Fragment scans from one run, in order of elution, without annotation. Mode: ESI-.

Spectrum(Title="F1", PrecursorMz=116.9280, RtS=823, mzs=[116.9273], intensities=[1.000])

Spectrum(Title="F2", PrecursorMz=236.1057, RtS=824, mzs=[221.0655], intensities=[1.000])

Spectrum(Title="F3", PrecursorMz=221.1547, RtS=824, mzs=[219.0519], intensities=[1.000])

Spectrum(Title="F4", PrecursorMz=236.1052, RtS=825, mzs=[192.1168,177.0895], intensities=[1.000,0.975])

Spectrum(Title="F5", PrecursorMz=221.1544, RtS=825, mzs=[221.1531,206.1264,156.9424], intensities=[1.000,0.549,0.539])

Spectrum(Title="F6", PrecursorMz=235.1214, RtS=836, mzs=[235.1210,208.1447,177.0916], intensities=[1.000,0.417,0.396])

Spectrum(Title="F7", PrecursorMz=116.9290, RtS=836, mzs=[116.9275,100.9257], intensities=[1.000,0.400])

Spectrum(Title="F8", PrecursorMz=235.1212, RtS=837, mzs=[235.1218,208.1470,177.0936], intensities=[1.000,0.554,0.402])

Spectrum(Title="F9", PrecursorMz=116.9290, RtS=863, mzs=[116.9277,100.9254], intensities=[1.000,0.688])

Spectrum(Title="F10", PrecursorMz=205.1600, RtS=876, mzs=[205.1586], intensities=[1.000])

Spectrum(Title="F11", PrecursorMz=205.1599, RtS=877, mzs=[205.1592], intensities=[1.000])

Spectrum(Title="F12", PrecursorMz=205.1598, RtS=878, mzs=[205.1595], intensities=[1.000])

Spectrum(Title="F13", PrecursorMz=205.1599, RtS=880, mzs=[205.1605], intensities=[1.000])

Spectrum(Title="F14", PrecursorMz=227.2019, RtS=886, mzs=[227.2029,188.9406], intensities=[1.000,0.335])

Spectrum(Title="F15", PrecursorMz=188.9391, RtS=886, mzs=[126.9054], intensities=[1.000])

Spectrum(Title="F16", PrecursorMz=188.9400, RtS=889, mzs=[126.9059], intensities=[1.000])

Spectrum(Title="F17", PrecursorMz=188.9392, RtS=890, mzs=[126.9057,146.0703], intensities=[1.000,0.178])

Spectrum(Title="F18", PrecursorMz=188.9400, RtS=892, mzs=[126.9057], intensities=[1.000])

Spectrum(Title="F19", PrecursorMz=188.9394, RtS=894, mzs=[126.9058,188.9402], intensities=[1.000,0.573])

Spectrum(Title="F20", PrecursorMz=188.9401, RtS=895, mzs=[126.9048,188.9385], intensities=[1.000,0.208])

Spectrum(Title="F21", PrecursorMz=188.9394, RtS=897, mzs=[126.9051], intensities=[1.000])

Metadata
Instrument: Bruker timsTOF
Run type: blank
Dataset: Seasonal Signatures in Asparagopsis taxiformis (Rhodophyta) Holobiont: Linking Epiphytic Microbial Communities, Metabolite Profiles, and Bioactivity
